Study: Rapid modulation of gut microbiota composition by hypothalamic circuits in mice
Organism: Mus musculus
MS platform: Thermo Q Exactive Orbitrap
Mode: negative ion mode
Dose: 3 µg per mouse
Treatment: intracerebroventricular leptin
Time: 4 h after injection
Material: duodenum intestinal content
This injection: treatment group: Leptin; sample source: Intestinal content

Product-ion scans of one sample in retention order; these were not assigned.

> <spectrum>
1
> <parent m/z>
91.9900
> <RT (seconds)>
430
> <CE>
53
# ProductMz	rel_int
91.9887	100
54.2509	20
83.2657	20
61.8856	17
//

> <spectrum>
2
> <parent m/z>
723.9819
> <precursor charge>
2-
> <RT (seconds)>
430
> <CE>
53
# ProductMz	rel_int
279.2332	100
723.9851	68
280.2371	20
152.9970	15
923.1021	6
134.9645	6
1373.4557	5
220.0899	5
629.6443	5
433.9412	5
//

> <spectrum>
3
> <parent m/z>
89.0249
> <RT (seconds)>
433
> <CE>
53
# ProductMz	rel_int
89.0251	100
68.3926	4
74.0761	4
//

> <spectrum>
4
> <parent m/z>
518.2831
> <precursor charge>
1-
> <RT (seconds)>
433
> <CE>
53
# ProductMz	rel_int
518.2882	100
81.9537	73
79.9578	19
82.9616	12
81.9613	10
83.9579	9
108.9781	5
83.9528	5
126.0046	4
80.9656	3
//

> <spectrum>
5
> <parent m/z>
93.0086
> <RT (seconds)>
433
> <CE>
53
# ProductMz	rel_int
69.3422	100
50.0495	96
//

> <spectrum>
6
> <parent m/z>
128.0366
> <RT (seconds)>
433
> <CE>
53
# ProductMz	rel_int
91.9930	100
128.0371	40
91.9868	33
87.1092	19
66.0025	17
//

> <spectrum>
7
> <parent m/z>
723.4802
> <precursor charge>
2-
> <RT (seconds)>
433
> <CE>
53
# ProductMz	rel_int
279.2335	100
723.4836	88
152.9970	24
1123.0876	8
863.4753	8
744.5685	7
348.6292	6
746.1005	6
183.3358	6
330.4058	6
//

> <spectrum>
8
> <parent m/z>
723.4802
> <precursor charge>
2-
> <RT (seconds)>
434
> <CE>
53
# ProductMz	rel_int
279.2330	100
280.2367	28
152.9969	10
705.7700	9
516.7115	9
542.8588	8
779.9037	8
262.6909	8
536.1916	8
764.0338	8
//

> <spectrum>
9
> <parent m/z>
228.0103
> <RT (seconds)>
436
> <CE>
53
# ProductMz	rel_int
79.9578	100
119.0514	21
121.0309	16
143.0514	12
91.9915	12
189.0566	10
228.0110	10
130.0440	7
131.0512	6
145.0674	6
//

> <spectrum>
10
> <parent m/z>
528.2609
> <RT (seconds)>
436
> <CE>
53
# ProductMz	rel_int
79.9577	100
528.2638	64
124.0085	17
80.9657	11
106.9820	10
91.9893	4
//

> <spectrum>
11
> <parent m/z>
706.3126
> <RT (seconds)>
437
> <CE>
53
# ProductMz	rel_int
79.9578	100
514.2841	77
80.9657	17
106.9822	11
91.9880	9
91.9940	9
422.2780	4
129.1622	4
552.1097	4
//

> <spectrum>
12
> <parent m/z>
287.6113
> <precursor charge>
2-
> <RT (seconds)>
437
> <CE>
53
# ProductMz	rel_int
96.9611	100
79.9577	75
478.2643	11
91.9933	8
80.9656	8
163.8799	7
277.6946	7
91.9887	6
89.7967	6
74.9148	6
//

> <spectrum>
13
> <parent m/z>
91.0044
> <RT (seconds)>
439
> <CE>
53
# ProductMz	rel_int
76.9516	100
57.1769	88
85.6606	81
55.4299	71
//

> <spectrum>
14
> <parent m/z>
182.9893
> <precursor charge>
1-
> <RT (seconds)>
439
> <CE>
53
# ProductMz	rel_int
68.9958	100
112.9871	27
//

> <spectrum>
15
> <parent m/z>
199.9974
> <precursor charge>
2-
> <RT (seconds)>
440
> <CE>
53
# ProductMz	rel_int
79.9578	100
121.0310	50
119.0518	36
199.9977	6
320.0371	5
93.0355	4
91.9941	4
91.9891	4
240.0778	4
266.1132	3
//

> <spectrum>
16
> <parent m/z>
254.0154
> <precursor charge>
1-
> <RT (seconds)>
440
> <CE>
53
# ProductMz	rel_int
61.9883	100
91.9885	2
91.9938	2
//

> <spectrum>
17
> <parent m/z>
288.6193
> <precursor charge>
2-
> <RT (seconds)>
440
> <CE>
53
# ProductMz	rel_int
96.9612	100
79.9578	75
480.2770	16
288.6206	8
80.9656	8
91.9927	7
106.9822	6
551.9097	4
407.8272	4
209.2389	3
//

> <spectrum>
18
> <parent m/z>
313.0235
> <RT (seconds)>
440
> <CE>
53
# ProductMz	rel_int
135.0327	100
92.0262	42
126.0322	35
108.0216	25
267.0738	20
65.9986	10
65.0145	10
91.9895	6
80.9656	6
172.9102	3
//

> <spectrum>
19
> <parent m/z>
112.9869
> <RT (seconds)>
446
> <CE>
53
# ProductMz	rel_int
68.9958	100
112.9871	3
91.9912	3
//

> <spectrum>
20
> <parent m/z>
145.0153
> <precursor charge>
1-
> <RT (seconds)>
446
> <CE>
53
# ProductMz	rel_int
91.9908	100
101.0255	48
81.2406	27
61.5815	25
83.8933	25
68.8686	25
87.6362	24
89.5920	24
91.7025	23
50.2177	22
//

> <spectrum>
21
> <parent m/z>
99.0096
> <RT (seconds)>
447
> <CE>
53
# ProductMz	rel_int
71.0142	100
84.2238	34
63.9670	29
85.4370	29
68.0855	27
66.2082	25
//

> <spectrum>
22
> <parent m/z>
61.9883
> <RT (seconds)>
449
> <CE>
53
# ProductMz	rel_int
61.9883	100
//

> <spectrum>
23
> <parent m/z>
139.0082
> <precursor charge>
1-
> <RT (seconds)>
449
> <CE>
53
# ProductMz	rel_int
80.9657	100
//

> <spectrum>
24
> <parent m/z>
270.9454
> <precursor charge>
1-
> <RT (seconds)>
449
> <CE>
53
# ProductMz	rel_int
78.9193	100
//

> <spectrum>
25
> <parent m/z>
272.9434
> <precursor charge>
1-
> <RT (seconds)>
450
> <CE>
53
# ProductMz	rel_int
80.9173	100
//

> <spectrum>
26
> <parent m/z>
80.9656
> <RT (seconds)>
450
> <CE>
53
# ProductMz	rel_int
80.9172	100
80.9656	81
//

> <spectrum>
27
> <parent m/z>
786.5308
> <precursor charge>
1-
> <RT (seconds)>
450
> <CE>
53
# ProductMz	rel_int
78.9594	100
283.2645	18
786.5374	10
91.9884	6
152.9974	6
279.2339	3
91.9948	2
//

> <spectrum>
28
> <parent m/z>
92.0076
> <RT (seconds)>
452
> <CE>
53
# ProductMz	rel_int
89.6269	100
72.0248	81
70.2366	77
71.7101	72
57.2003	70
73.1260	68
//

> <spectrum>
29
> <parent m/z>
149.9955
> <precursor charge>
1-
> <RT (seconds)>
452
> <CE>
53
# ProductMz	rel_int
91.9920	100
149.9962	94
106.0061	76
133.8555	37
//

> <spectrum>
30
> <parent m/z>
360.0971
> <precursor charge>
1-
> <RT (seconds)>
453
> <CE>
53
# ProductMz	rel_int
80.9656	100
95.1332	3
243.2317	3
148.0421	2
90.1009	2
97.9640	2
//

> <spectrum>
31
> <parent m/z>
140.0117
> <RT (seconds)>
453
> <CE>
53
# ProductMz	rel_int
80.9656	100
81.9651	22
//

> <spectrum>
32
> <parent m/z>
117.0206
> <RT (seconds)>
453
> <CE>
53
# ProductMz	rel_int
73.0297	100
117.0209	26
99.0100	11
51.0153	5
//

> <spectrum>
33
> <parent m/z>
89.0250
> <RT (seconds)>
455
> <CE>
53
# ProductMz	rel_int
89.0252	100
71.0143	3
68.0830	2
69.2340	2
//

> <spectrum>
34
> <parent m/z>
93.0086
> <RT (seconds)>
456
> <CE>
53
# ProductMz	rel_int
65.0145	100
93.0103	71
64.9830	30
87.0065	30
//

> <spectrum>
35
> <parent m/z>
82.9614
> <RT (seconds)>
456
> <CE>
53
# ProductMz	rel_int
82.9614	100
60.6534	2
62.3156	2
55.8876	2
54.8692	2
57.2115	2
//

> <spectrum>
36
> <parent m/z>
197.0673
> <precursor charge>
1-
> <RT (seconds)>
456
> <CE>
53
# ProductMz	rel_int
151.0624	100
71.0139	66
80.9656	40
153.9172	38
59.0138	35
//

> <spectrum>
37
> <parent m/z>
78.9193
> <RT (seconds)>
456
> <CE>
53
# ProductMz	rel_int
78.9193	100
//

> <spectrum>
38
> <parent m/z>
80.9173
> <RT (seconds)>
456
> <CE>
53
# ProductMz	rel_int
80.9174	100
63.9625	7
//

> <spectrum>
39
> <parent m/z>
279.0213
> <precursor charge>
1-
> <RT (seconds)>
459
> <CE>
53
# ProductMz	rel_int
91.9886	100
80.9656	49
82.9613	49
239.7254	37
180.1070	34
//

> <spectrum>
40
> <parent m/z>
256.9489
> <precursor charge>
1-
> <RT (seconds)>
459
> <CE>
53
# ProductMz	rel_int
80.9172	100
87.0094	24
175.0264	10
115.0056	5
91.9924	5
59.0139	4
71.0143	4
//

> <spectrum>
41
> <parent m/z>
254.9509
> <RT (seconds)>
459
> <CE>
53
# ProductMz	rel_int
78.9193	100
87.0095	30
80.9174	26
61.9883	25
175.0258	15
115.0052	7
91.9887	7
59.0137	5
71.0140	4
195.1001	2
//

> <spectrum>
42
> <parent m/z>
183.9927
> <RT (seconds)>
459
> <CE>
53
# ProductMz	rel_int
68.9959	100
69.9993	52
113.9905	26
91.9932	11
166.9101	8
112.9157	7
65.0791	6
//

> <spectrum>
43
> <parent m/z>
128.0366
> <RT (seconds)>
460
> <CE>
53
# ProductMz	rel_int
128.0368	100
91.9893	100
91.9951	54
93.8388	29
116.4893	25
74.2147	24
120.3338	24
55.6434	24
70.5671	23
69.6975	23
//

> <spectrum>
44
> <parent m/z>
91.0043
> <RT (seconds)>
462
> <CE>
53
# ProductMz	rel_int
69.9339	100
//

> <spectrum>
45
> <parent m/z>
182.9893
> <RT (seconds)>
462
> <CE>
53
# ProductMz	rel_int
68.9958	100
112.9870	25
//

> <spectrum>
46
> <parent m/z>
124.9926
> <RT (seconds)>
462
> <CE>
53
# ProductMz	rel_int
79.9578	100
124.9928	40
94.9818	16
106.9822	5
96.9611	3
//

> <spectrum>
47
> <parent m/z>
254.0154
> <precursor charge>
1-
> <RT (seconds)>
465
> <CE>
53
# ProductMz	rel_int
61.9883	100
//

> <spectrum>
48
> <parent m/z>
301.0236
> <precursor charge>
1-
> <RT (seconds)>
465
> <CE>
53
# ProductMz	rel_int
79.9578	100
124.9929	49
94.9818	21
106.9822	6
//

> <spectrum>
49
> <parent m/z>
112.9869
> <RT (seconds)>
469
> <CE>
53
# ProductMz	rel_int
68.9958	100
112.9871	4
91.9900	2
//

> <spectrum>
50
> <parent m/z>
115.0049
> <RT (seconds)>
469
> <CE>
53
# ProductMz	rel_int
87.0094	100
59.0137	15
91.9893	13
115.0053	7
72.9934	6
//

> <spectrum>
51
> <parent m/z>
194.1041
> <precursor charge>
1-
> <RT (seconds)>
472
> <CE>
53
# ProductMz	rel_int
91.9909	100
182.9588	27
78.5452	27
60.3268	26
102.3882	26
140.5394	26
66.6129	25
64.4699	25
121.5700	24
80.6564	24
//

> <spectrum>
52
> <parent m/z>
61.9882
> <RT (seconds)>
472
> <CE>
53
# ProductMz	rel_int
61.9883	100
//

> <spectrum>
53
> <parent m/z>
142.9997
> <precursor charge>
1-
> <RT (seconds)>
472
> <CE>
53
# ProductMz	rel_int
143.0003	100
53.0031	57
98.0248	56
125.1096	46
98.8539	45
124.9887	44
52.9969	37
//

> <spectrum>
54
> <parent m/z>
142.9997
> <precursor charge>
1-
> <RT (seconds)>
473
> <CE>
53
# ProductMz	rel_int
91.9919	100
115.9337	78
80.9963	64
52.0629	59
//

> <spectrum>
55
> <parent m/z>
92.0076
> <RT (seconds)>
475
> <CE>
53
# ProductMz	rel_int
62.4857	100
76.5660	97
70.5702	96
56.1809	83
//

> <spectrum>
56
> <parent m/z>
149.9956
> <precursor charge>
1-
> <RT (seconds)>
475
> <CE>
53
# ProductMz	rel_int
149.9957	100
80.9658	68
91.9941	62
91.9887	59
106.0059	44
59.0285	32
68.8802	26
126.9224	25
//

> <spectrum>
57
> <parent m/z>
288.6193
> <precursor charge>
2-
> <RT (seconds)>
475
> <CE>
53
# ProductMz	rel_int
96.9611	100
79.9577	80
480.2783	14
288.6195	12
80.9657	7
95.9532	6
91.9935	5
106.9819	4
112.5788	2
//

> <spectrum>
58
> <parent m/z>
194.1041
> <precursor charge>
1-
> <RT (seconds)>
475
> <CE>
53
# ProductMz	rel_int
59.0138	100
71.0139	45
178.2272	37
79.0514	31
50.0778	31
56.9198	28
//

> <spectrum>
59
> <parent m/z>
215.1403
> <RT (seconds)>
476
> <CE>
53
# ProductMz	rel_int
215.1406	100
91.9910	68
116.0728	30
129.1503	27
65.9507	24
70.8849	24
135.9616	22
53.9701	19
//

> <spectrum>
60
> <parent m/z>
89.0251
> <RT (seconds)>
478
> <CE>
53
# ProductMz	rel_int
89.0252	100
87.0100	2
71.8446	2
78.2938	2
66.8365	2
82.7609	2
50.7564	1
53.6564	1
//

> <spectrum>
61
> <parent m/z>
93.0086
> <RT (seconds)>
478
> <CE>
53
# ProductMz	rel_int
93.0102	100
65.0146	62
64.0066	38
74.0676	36
91.0537	34
74.8895	33
//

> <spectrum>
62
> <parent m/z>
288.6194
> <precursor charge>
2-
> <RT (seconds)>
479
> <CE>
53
# ProductMz	rel_int
96.9611	100
79.9577	74
480.2796	13
288.6198	12
481.2837	8
80.9655	7
106.9821	5
95.9532	3
124.0087	3
//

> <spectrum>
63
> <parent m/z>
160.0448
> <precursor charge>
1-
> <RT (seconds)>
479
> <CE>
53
# ProductMz	rel_int
144.9913	100
59.7166	80
55.5396	78
50.5688	74
//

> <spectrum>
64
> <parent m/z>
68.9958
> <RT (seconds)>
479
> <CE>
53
# ProductMz	rel_int
57.1808	100
54.7565	94
//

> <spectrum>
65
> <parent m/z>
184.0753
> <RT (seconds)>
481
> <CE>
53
# ProductMz	rel_int
68.9958	100
69.9992	48
113.9905	25
112.9869	11
91.9895	7
55.9809	4
64.0097	4
//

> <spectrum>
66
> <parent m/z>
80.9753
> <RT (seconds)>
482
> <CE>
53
# ProductMz	rel_int
60.0756	100
79.0224	92
//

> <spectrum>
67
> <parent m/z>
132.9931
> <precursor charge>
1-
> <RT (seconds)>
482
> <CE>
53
# ProductMz	rel_int
68.9958	100
112.9870	20
115.0052	17
71.0142	14
//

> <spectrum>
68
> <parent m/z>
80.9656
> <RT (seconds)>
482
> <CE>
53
# ProductMz	rel_int
80.9657	100
63.1481	4
54.5941	3
59.1955	3
51.2063	3
//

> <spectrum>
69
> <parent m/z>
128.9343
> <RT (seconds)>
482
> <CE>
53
# ProductMz	rel_int
84.9438	100
91.9930	51
91.9880	34
120.3355	27
60.3281	26
51.1903	20
//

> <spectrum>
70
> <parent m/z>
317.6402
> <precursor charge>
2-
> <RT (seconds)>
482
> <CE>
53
# ProductMz	rel_int
96.9612	100
79.9579	72
91.9908	34
124.1033	15
272.0278	14
348.7019	11
158.5190	11
131.1273	10
56.9581	10
52.9057	10
//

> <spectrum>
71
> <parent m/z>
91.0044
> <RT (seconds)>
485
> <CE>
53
# ProductMz	rel_int
54.3794	100
85.9107	92
62.5089	83
76.6609	82
63.3982	81
68.9636	79
63.1714	78
60.6492	78
56.8087	78
77.3189	75
//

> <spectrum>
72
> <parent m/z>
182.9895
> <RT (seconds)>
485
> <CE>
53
# ProductMz	rel_int
68.9958	100
112.9871	26
//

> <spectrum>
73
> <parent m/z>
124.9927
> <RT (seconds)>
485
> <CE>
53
# ProductMz	rel_int
80.9656	100
91.9913	3
79.9576	2
//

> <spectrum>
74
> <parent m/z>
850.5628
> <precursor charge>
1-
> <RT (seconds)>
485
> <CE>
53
# ProductMz	rel_int
78.9594	100
850.5652	33
790.5396	21
255.2332	9
712.1740	7
279.2329	6
510.1147	4
225.8463	4
320.7754	4
91.9920	4
//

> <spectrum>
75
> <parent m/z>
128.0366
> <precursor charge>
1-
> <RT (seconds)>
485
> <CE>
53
# ProductMz	rel_int
128.0372	100
91.9895	69
97.8951	30
82.9391	28
50.9201	24
//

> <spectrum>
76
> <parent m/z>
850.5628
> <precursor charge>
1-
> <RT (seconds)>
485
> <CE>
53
# ProductMz	rel_int
78.9594	100
792.5598	26
281.2464	12
101.9313	9
643.6401	9
91.9922	9
522.8615	8
158.9312	8
243.9391	8
65.0890	7
//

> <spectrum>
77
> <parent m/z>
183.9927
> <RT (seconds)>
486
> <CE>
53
# ProductMz	rel_int
68.9959	100
69.9992	60
113.9905	24
91.9920	24
87.9062	16
64.0534	13
//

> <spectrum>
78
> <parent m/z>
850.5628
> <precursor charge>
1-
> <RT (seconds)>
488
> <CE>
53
# ProductMz	rel_int
78.9594	100
91.9899	58
791.5536	20
255.2338	13
638.0156	10
439.1755	9
//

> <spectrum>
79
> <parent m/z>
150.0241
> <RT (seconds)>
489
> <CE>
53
# ProductMz	rel_int
80.9658	100
91.9895	53
79.9580	23
91.9946	19
138.0857	18
86.0234	17
72.9684	15
//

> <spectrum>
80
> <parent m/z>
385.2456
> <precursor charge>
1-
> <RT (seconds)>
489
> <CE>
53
# ProductMz	rel_int
385.2480	100
91.9252	33
96.0202	32
79.9808	29
61.0866	28
102.0375	27
//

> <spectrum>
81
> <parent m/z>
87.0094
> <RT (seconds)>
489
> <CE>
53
# ProductMz	rel_int
71.9721	100
51.1816	90
59.6730	87
69.3198	84
65.6015	83
58.2593	82
53.1065	72
//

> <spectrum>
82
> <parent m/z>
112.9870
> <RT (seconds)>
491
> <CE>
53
# ProductMz	rel_int
68.9958	100
91.9910	4
112.9874	4
//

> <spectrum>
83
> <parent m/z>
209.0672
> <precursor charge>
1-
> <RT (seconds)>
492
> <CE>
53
# ProductMz	rel_int
91.9923	100
106.7990	46
50.2966	44
62.5962	43
117.9601	43
171.2676	39
61.5224	37
//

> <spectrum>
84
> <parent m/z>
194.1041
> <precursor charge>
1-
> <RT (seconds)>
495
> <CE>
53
# ProductMz	rel_int
51.4664	100
58.0795	100
59.8520	94
//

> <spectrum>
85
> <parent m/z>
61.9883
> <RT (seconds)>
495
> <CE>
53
# ProductMz	rel_int
61.9883	100
//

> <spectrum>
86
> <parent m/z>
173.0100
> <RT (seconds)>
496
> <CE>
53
# ProductMz	rel_int
91.9906	100
147.7876	14
120.4555	12
//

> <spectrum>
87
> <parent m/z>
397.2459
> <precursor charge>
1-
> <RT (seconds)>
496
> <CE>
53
# ProductMz	rel_int
397.2453	100
91.9887	80
183.1530	48
149.0768	46
87.0725	44
324.1033	41
67.0641	36
//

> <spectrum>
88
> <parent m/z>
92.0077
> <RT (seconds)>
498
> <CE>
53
# ProductMz	rel_int
70.2680	100
60.8057	98
57.2698	82
51.1906	77
//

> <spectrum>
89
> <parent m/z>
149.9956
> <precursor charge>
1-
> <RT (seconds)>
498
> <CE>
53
# ProductMz	rel_int
107.2016	100
106.3296	98
79.7673	92
58.3263	91
60.1376	89
54.7106	88
57.8741	88
56.0251	82
50.7090	74
//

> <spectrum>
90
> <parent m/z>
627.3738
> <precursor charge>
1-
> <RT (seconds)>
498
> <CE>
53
# ProductMz	rel_int
627.3780	100
227.1409	51
186.1264	20
183.1517	18
91.9911	17
130.0886	15
596.0017	14
73.0409	13
107.0088	12
//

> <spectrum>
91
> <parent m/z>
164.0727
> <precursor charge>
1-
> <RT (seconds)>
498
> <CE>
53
# ProductMz	rel_int
148.0500	100
91.9901	58
83.0754	34
64.0407	33
//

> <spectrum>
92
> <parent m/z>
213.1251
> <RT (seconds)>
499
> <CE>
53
# ProductMz	rel_int
91.9903	100
213.1253	29
189.7703	14
62.5658	12
57.3955	11
//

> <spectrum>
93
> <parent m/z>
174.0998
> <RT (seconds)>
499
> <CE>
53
# ProductMz	rel_int
156.0759	100
119.1564	73
174.1002	68
64.8440	62
53.7821	60
70.5284	55
85.7351	55
64.3615	53
//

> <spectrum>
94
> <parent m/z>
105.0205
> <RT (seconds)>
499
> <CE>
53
# ProductMz	rel_int
105.0206	100
72.9933	23
75.0091	22
59.0139	22
91.9926	21
60.0004	14
55.9836	11
53.9565	11
//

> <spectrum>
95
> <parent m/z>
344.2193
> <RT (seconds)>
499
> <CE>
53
# ProductMz	rel_int
91.9900	100
74.0250	77
344.2205	66
129.1043	44
147.0461	40
172.0784	36
69.9766	34
59.0881	34
//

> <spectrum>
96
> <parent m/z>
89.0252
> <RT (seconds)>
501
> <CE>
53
# ProductMz	rel_int
89.0250	100
86.7141	4
63.9891	3
85.7705	3
61.3667	2
65.9189	2
//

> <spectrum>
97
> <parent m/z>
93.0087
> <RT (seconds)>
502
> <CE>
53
# ProductMz	rel_int
76.4456	100
70.3413	89
55.5401	77
//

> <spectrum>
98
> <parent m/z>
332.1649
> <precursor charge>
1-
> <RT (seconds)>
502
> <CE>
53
# ProductMz	rel_int
332.1653	100
177.4241	41
241.0582	41
60.3226	38
60.7197	37
106.8058	37
53.1929	32
//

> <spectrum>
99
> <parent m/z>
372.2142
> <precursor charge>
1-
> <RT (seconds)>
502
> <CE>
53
# ProductMz	rel_int
372.2158	100
91.9890	63
130.0892	54
319.0065	35
208.0142	33
91.9940	29
54.0303	21
//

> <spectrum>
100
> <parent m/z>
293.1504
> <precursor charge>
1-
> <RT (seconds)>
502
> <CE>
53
# ProductMz	rel_int
91.9921	100
293.1523	81
130.0894	45
107.0519	40
73.0714	34
//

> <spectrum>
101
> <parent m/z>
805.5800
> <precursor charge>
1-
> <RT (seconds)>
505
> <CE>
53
# ProductMz	rel_int
78.9594	100
281.2514	51
805.5834	47
745.5632	46
91.9914	31
780.4217	29
743.8426	26
198.9482	22
557.6876	21
157.0946	21
//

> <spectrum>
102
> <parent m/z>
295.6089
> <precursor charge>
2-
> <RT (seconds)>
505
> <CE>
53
# ProductMz	rel_int
96.9612	100
79.9578	73
494.2570	21
295.6096	11
80.9658	9
106.9827	6
91.9918	3
124.0091	3
216.3673	3
385.3740	2
//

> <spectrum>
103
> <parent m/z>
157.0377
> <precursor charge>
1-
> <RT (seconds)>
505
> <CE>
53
# ProductMz	rel_int
98.0089	100
91.9932	65
115.0357	57
97.0051	49
136.9084	48
//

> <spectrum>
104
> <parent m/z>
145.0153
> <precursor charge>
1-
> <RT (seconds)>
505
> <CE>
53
# ProductMz	rel_int
91.9898	100
133.2847	45
74.8463	45
97.5085	44
58.9055	41
60.3236	41
//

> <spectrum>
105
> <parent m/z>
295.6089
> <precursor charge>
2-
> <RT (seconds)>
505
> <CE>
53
# ProductMz	rel_int
96.9611	100
79.9577	76
494.2629	9
80.9661	7
495.2601	6
106.9829	5
124.0093	4
295.6104	4
393.5858	3
242.6044	3
//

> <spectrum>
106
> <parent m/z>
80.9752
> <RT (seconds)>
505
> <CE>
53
# ProductMz	rel_int
56.6254	100
69.7672	93
57.9137	91
63.3588	85
//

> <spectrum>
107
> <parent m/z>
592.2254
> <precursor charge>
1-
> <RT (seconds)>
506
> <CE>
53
# ProductMz	rel_int
79.9578	100
512.2691	73
80.9658	16
592.2266	15
106.9820	8
91.9923	6
124.0089	5
56.9211	4
494.2610	4
314.8331	3
//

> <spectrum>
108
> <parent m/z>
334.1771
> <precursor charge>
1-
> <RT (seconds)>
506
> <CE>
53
# ProductMz	rel_int
91.9929	100
110.1364	50
178.7883	49
294.8224	47
144.1362	45
100.0224	43
69.9081	42
59.0193	36
//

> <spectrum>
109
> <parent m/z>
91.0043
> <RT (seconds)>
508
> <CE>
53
# ProductMz	rel_int
53.9192	100
67.2583	95
53.5059	92
65.7637	89
56.4369	84
57.4656	81
54.5964	81
50.5194	76
//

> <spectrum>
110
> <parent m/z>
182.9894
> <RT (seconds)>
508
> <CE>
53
# ProductMz	rel_int
68.9958	100
112.9871	28
//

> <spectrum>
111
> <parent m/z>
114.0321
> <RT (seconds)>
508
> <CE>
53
# ProductMz	rel_int
114.0320	100
91.9930	49
68.9959	47
67.0735	34
65.9590	32
//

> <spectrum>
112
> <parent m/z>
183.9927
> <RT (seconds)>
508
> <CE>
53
# ProductMz	rel_int
68.9959	100
69.9993	48
113.9904	19
112.9874	10
91.9924	7
92.0364	7
50.9561	7
138.1842	6
152.1490	6
71.9771	6
//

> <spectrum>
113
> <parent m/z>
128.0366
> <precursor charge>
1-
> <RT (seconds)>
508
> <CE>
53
# ProductMz	rel_int
128.0366	100
61.5784	22
63.4457	20
108.4666	20
120.8174	20
51.7368	17
54.8057	16
56.1904	16
54.2643	16
//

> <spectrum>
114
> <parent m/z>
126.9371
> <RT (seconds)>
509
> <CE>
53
# ProductMz	rel_int
82.9465	100
91.9912	33
76.1777	14
83.1890	13
81.7407	12
79.1016	12
67.7992	11
54.5736	11
//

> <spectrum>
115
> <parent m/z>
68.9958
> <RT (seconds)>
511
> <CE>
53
# ProductMz	rel_int
52.1599	100
//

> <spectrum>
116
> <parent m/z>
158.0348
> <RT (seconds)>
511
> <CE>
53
# ProductMz	rel_int
61.9885	100
91.9914	99
109.6838	44
81.2113	40
73.4359	38
71.0961	38
50.8325	33
//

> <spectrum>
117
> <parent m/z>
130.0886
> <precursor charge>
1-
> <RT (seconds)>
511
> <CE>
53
# ProductMz	rel_int
130.0887	100
91.9916	16
88.0411	11
105.8796	8
//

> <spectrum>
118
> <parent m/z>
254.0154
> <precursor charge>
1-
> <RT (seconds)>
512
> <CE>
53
# ProductMz	rel_int
61.9884	100
91.9916	3
//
